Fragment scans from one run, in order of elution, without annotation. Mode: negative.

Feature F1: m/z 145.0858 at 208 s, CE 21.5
strong (>30%): 115.919 100.932
medium (5-30%): 116.927 116.919 101.932 99.924

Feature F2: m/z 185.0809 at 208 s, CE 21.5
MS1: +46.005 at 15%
strong (>30%): 185.081 141.091 70.948 70.943
medium (5-30%): 163.976 156.894 151.852 140.898 125.096 100.065 99.925 74.012

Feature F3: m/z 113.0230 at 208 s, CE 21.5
strong (>30%): 68.994

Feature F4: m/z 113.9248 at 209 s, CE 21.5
strong (>30%): 113.925
medium (5-30%): 97.930 69.998 68.994
weak (<5%): 108.852

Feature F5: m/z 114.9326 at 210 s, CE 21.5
strong (>30%): 114.933 99.924
medium (5-30%): 97.930 68.994

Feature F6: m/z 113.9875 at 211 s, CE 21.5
strong (>30%): 97.930 69.998 68.994
medium (5-30%): 113.988 70.036 70.032
weak (<5%): 89.899 76.879 53.014

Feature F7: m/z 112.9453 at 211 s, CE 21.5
strong (>30%): 68.994

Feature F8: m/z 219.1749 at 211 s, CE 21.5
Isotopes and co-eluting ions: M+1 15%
strong (>30%): 219.175
weak (<5%): 129.018

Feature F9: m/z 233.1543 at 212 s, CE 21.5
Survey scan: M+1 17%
strong (>30%): 233.154
weak (<5%): 129.018 83.876 83.049 72.991 71.888 65.051 60.008

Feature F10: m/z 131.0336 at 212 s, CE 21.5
strong (>30%): 113.925 99.924 69.019
medium (5-30%): 87.044

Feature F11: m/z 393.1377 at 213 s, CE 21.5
strong (>30%): 393.137 69.024 69.020
medium (5-30%): 361.147 116.927 99.924
weak (<5%): 375.126 318.075 123.901 115.919

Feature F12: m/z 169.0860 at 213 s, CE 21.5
strong (>30%): 169.086 125.096
medium (5-30%): 138.133 93.113 63.972 62.032

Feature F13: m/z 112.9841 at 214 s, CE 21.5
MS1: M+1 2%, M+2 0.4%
strong (>30%): 68.994
medium (5-30%): 112.984

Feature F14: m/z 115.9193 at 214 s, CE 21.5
strong (>30%): 115.919
medium (5-30%): 99.924
weak (<5%): 69.906 69.902

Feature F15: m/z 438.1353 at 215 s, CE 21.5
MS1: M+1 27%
strong (>30%): 393.139 144.922 115.919 100.932 99.924
medium (5-30%): 171.161 155.873

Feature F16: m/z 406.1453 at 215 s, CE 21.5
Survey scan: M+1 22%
strong (>30%): 406.143 344.145 196.099 147.998 99.924 89.042

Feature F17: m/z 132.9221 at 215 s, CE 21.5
strong (>30%): 115.919
medium (5-30%): 132.922 100.932
weak (<5%): 116.920 71.102

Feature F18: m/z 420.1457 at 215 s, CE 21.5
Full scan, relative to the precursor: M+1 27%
strong (>30%): 375.148 142.928 113.925 97.930
medium (5-30%): 202.857 200.952 170.161 98.938

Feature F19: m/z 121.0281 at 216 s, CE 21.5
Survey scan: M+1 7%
strong (>30%): 121.028
weak (<5%): 118.954 93.960 68.979

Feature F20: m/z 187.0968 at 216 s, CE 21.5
strong (>30%): 187.097 125.096
medium (5-30%): 159.892 142.928 113.925 99.924 98.938 97.930
weak (<5%): 143.897 115.919 57.923

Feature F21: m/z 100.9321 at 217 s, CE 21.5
strong (>30%): 100.932
weak (<5%): 66.042

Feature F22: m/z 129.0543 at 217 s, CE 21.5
strong (>30%): 129.054 99.924 94.066 52.925

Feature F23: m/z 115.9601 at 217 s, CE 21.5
strong (>30%): 99.924
medium (5-30%): 115.961 70.838

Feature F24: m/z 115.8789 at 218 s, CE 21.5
strong (>30%): 99.924
medium (5-30%): 115.879 70.349

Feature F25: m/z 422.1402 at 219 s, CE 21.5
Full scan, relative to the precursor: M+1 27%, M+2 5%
strong (>30%): 377.143 144.922 115.919 99.924
medium (5-30%): 116.927 100.932
weak (<5%): 391.122 359.133

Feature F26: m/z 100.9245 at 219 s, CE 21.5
strong (>30%): 100.932 100.924 99.924
weak (<5%): 100.966

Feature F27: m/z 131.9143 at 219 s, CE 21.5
strong (>30%): 115.919
medium (5-30%): 100.932 99.924
weak (<5%): 70.947

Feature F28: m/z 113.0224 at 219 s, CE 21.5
strong (>30%): 68.994

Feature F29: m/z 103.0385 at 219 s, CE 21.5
strong (>30%): 103.039 100.924 57.033
medium (5-30%): 99.924

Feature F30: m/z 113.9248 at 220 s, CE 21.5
strong (>30%): 113.925 68.994
medium (5-30%): 97.930 69.998
weak (<5%): 99.001

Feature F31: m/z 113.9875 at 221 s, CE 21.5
strong (>30%): 97.930 69.998 68.994
medium (5-30%): 113.987 70.908

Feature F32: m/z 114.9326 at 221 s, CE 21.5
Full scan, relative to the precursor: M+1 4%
strong (>30%): 114.933 99.924 69.098
medium (5-30%): 97.930 69.094 68.994

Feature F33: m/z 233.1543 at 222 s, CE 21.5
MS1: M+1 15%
strong (>30%): 233.154
weak (<5%): 129.017 83.049

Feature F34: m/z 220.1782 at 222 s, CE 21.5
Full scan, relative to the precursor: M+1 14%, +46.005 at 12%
strong (>30%): 220.178
weak (<5%): 190.159 187.889 175.860 160.892 141.983 134.036 117.919 111.976 90.005 53.010

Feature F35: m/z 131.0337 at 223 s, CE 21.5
strong (>30%): 113.925 99.924 69.913
medium (5-30%): 131.034 98.937 87.044 69.917 57.033 50.975

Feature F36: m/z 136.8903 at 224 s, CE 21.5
strong (>30%): 136.890
medium (5-30%): 93.033 70.042
weak (<5%): 70.037 54.072

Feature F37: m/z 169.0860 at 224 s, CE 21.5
strong (>30%): 169.086 125.096 69.126 69.122
medium (5-30%): 163.508 101.202 97.267 52.176
weak (<5%): 141.851 64.870

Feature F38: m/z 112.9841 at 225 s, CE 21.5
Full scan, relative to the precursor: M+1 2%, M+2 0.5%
strong (>30%): 68.994
medium (5-30%): 112.984

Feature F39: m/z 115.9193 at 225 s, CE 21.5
strong (>30%): 115.919
medium (5-30%): 99.924
weak (<5%): 70.416

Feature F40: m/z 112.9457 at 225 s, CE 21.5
strong (>30%): 68.994

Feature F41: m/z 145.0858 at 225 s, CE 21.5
strong (>30%): 115.919 100.932
medium (5-30%): 116.919 101.932 99.924 70.908
weak (<5%): 116.927

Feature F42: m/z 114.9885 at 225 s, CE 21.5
strong (>30%): 99.924
medium (5-30%): 97.930 68.994

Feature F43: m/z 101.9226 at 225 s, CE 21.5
strong (>30%): 101.923 99.924

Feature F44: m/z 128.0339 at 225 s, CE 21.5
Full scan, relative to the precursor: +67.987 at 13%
strong (>30%): 128.034 71.000
medium (5-30%): 121.204 112.423 83.588 80.425 68.388 54.793 50.938

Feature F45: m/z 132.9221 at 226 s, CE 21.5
strong (>30%): 115.919
medium (5-30%): 132.922 100.932 69.904
weak (<5%): 116.920

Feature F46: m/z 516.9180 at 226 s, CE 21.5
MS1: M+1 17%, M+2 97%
strong (>30%): 220.915 219.473 210.969 97.267 87.122 81.722 51.275

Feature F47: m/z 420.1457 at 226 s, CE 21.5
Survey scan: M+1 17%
strong (>30%): 375.148 142.928 113.925 97.930
medium (5-30%): 408.465 374.149 332.902

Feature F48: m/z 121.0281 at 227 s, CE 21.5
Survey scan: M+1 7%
strong (>30%): 121.028
weak (<5%): 70.664 70.660

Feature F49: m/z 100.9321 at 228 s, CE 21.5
strong (>30%): 100.932 100.925 99.924
weak (<5%): 100.966 100.901

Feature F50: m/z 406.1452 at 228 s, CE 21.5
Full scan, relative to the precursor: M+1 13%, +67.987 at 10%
strong (>30%): 406.146 362.154 344.146
medium (5-30%): 360.141 277.732 218.242 212.781 210.926 200.849 198.836 192.119 99.924

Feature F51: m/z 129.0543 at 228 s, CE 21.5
strong (>30%): 129.054 99.924 81.936

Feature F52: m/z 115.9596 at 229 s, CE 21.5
strong (>30%): 99.924
medium (5-30%): 115.961

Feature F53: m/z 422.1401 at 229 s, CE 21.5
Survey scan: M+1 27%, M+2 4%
strong (>30%): 377.142 144.922 115.919 99.924
medium (5-30%): 116.927 100.932
weak (<5%): 359.131 308.072

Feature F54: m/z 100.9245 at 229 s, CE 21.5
strong (>30%): 100.924
medium (5-30%): 70.893
weak (<5%): 70.889

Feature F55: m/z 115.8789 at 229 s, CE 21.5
strong (>30%): 99.924
medium (5-30%): 115.878

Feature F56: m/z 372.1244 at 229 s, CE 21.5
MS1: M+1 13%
strong (>30%): 327.127 144.922 115.919 99.924
medium (5-30%): 101.087 100.933 53.021

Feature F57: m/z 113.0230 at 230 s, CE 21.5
strong (>30%): 68.994

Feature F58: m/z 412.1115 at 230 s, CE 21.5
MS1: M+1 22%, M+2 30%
strong (>30%): 377.142 134.893
medium (5-30%): 206.973 138.044

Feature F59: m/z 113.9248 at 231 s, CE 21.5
strong (>30%): 113.925 69.998 68.994
medium (5-30%): 97.930

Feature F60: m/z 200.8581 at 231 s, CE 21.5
strong (>30%): 200.858
medium (5-30%): 99.924

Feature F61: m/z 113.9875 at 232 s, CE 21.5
strong (>30%): 69.998 69.095 68.994
medium (5-30%): 113.988 97.930 69.099
weak (<5%): 72.882

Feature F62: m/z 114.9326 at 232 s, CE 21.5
strong (>30%): 114.933 99.924
medium (5-30%): 97.930 68.994

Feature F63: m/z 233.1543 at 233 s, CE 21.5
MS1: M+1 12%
strong (>30%): 233.154
weak (<5%): 185.095 145.013

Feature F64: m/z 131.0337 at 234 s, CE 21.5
strong (>30%): 113.925 99.924
medium (5-30%): 131.034 101.865 87.044 85.064

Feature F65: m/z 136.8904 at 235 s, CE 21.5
strong (>30%): 136.890
medium (5-30%): 93.033 70.040

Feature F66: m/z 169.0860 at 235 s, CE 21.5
strong (>30%): 169.086 125.096
medium (5-30%): 149.029 134.893 71.048 51.960

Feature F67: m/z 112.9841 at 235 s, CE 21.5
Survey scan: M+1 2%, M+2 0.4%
strong (>30%): 68.994
medium (5-30%): 112.984

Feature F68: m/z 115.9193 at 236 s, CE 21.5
strong (>30%): 115.919
medium (5-30%): 99.924

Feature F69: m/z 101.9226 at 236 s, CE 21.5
strong (>30%): 101.923 99.924

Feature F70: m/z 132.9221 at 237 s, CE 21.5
strong (>30%): 115.919
medium (5-30%): 132.922 100.932
weak (<5%): 116.919 69.948

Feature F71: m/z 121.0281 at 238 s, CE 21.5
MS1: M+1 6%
strong (>30%): 121.028
medium (5-30%): 70.664
weak (<5%): 70.659

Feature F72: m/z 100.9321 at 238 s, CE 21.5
strong (>30%): 100.932
weak (<5%): 83.929

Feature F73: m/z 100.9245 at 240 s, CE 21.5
strong (>30%): 100.932 100.924 99.924
weak (<5%): 100.966 100.902

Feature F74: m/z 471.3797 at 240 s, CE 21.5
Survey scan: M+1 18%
strong (>30%): 102.055 70.891
medium (5-30%): 441.482 331.111 122.114 70.894

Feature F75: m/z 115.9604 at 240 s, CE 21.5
strong (>30%): 99.924
medium (5-30%): 71.211

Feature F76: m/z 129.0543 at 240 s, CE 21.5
strong (>30%): 129.054 99.924 85.028
medium (5-30%): 80.115

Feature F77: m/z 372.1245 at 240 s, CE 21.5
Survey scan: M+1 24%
strong (>30%): 327.127 200.858 144.922 115.919 99.924 70.944
medium (5-30%): 334.737 264.008 212.910 100.932 86.862 70.949

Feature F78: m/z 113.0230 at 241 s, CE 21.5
strong (>30%): 68.994

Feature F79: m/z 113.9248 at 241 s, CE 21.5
strong (>30%): 113.925
medium (5-30%): 97.930 69.998 68.994
weak (<5%): 70.892 70.888

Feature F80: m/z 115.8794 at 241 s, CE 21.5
strong (>30%): 99.924

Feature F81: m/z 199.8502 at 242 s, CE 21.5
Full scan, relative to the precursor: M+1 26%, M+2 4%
strong (>30%): 199.850
weak (<5%): 156.894 99.924 71.034

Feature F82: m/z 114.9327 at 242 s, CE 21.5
strong (>30%): 114.933 99.924
medium (5-30%): 97.930 70.927 70.923 68.994

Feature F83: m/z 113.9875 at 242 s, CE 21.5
strong (>30%): 97.930 69.998 68.994
medium (5-30%): 113.988 86.052 82.948 52.908

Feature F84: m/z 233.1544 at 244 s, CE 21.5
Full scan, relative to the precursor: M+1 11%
strong (>30%): 233.154
weak (<5%): 221.774 129.018 101.854 83.049

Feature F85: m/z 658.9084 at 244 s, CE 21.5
strong (>30%): 158.975 115.919
medium (5-30%): 574.014 457.081 249.723 199.134 156.823 121.914 100.932

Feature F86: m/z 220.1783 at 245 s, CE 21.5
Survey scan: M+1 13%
strong (>30%): 220.178
medium (5-30%): 187.888 159.893
weak (<5%): 175.861 138.171 98.964 56.981

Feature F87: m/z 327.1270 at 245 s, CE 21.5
strong (>30%): 327.127
medium (5-30%): 116.927
weak (<5%): 314.682 113.895

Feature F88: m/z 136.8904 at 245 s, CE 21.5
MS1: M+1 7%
strong (>30%): 136.890
medium (5-30%): 93.033 70.041

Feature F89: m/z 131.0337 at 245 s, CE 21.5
strong (>30%): 113.925 99.924 87.044 70.904
medium (5-30%): 131.033 85.064

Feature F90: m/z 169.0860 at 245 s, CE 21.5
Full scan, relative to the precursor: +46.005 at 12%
strong (>30%): 169.086 125.096
medium (5-30%): 134.893 50.076

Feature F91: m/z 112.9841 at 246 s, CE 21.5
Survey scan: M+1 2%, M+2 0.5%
strong (>30%): 68.994
medium (5-30%): 112.984

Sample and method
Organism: Solanum lycopersicum
Mass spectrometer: Thermo Q Exactive Plus Orbitrap
Strain: Moneymaker
Treatment: hypoxia (48 h waterlogging)
Method: C30 reversed phase, negative mode
Extract: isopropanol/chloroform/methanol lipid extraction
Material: roots
Study: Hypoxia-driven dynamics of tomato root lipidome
